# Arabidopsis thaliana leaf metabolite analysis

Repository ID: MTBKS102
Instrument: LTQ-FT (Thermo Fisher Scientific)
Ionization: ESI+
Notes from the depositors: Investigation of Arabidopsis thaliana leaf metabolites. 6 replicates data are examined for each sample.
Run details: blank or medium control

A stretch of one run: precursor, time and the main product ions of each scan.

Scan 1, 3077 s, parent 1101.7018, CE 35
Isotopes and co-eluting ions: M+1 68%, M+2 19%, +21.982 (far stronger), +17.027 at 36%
Peak m/z = 1084.7567; 1083.7473; 1043.3750; 892.3958; 666.2728; 665.2832; 647.2919; 607.2836; 486.3323; 485.2928
INTENSITY = 10; 22; 34; 16; 28; 100; 22; 7; 10; 14

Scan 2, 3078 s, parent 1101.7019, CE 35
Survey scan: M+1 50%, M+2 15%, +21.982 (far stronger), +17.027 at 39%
Peak m/z = 1084.5793; 1083.5776; 1043.4244; 892.3389; 666.3776; 665.3243; 647.2302; 607.2787; 486.1918; 485.2927
INTENSITY = 13; 27; 35; 12; 19; 100; 21; 9; 9; 11

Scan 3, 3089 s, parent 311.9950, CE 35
Peak m/z = 283.9641; 282.9893; 281.9961; 269.9186; 269.0294; 248.1180; 247.0866; 246.0542; 245.1608; 203.9778
INTENSITY = 100; 48; 46; 52; 21; 37; 43; 81; 18; 30

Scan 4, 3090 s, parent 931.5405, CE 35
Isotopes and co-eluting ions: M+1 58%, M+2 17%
Peak m/z = 884.4341; 883.4652; 769.4854; 682.3320; 681.3195; 654.3056; 653.2599; 519.3903; 491.3449; 405.1401
INTENSITY = 3; 4; 6; 14; 50; 28; 100; 3; 7; 3

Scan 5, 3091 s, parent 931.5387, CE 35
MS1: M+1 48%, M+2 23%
Peak m/z = 883.4697; 770.5902; 769.4971; 682.4380; 681.3925; 654.4487; 653.3485; 519.3423; 491.2748; 405.1656
INTENSITY = 3; 3; 6; 13; 44; 26; 100; 2; 5; 2

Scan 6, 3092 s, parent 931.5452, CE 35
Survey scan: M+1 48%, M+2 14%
Peak m/z = 883.4760; 769.4730; 682.3658; 681.3728; 654.3194; 653.3312; 519.3601; 491.2821; 405.2429; 347.1945
INTENSITY = 3; 6; 17; 45; 28; 100; 3; 5; 2; 3

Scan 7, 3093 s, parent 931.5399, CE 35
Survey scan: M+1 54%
Peak m/z = 883.4713; 770.5684; 769.3845; 682.4914; 681.3599; 654.3448; 653.3459; 519.3079; 491.2684; 405.2099
INTENSITY = 3; 3; 5; 15; 45; 25; 100; 2; 6; 3

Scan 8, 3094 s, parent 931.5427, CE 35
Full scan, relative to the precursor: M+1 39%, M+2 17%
Peak m/z = 911.8923; 883.4507; 769.4510; 682.4317; 681.3161; 654.3234; 653.2379; 519.3547; 491.2889; 405.1566
INTENSITY = 2; 3; 7; 16; 49; 29; 100; 4; 7; 3

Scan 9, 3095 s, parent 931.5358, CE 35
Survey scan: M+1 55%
Peak m/z = 883.4771; 770.5739; 769.4506; 682.3652; 681.2811; 654.3145; 653.2729; 519.3046; 491.2815; 405.1851
INTENSITY = 3; 3; 5; 11; 43; 25; 100; 2; 6; 3

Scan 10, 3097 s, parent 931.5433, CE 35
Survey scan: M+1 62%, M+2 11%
Peak m/z = 911.6465; 883.5289; 770.4348; 769.3892; 682.4233; 681.3337; 654.3041; 653.3411; 491.3094; 405.1361
INTENSITY = 3; 2; 3; 7; 16; 50; 32; 100; 6; 3

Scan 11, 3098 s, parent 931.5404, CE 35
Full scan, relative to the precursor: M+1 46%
Peak m/z = 911.5336; 883.4476; 770.4757; 769.3333; 682.3623; 681.3248; 654.3126; 653.2648; 491.2879; 405.1582
INTENSITY = 3; 3; 4; 7; 14; 50; 26; 100; 4; 3

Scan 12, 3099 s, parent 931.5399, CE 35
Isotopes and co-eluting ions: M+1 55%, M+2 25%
Peak m/z = 911.3683; 883.3955; 770.5569; 769.4382; 682.4591; 681.3582; 654.4036; 653.3169; 491.2996; 405.1605
INTENSITY = 3; 3; 3; 9; 13; 48; 32; 100; 6; 3
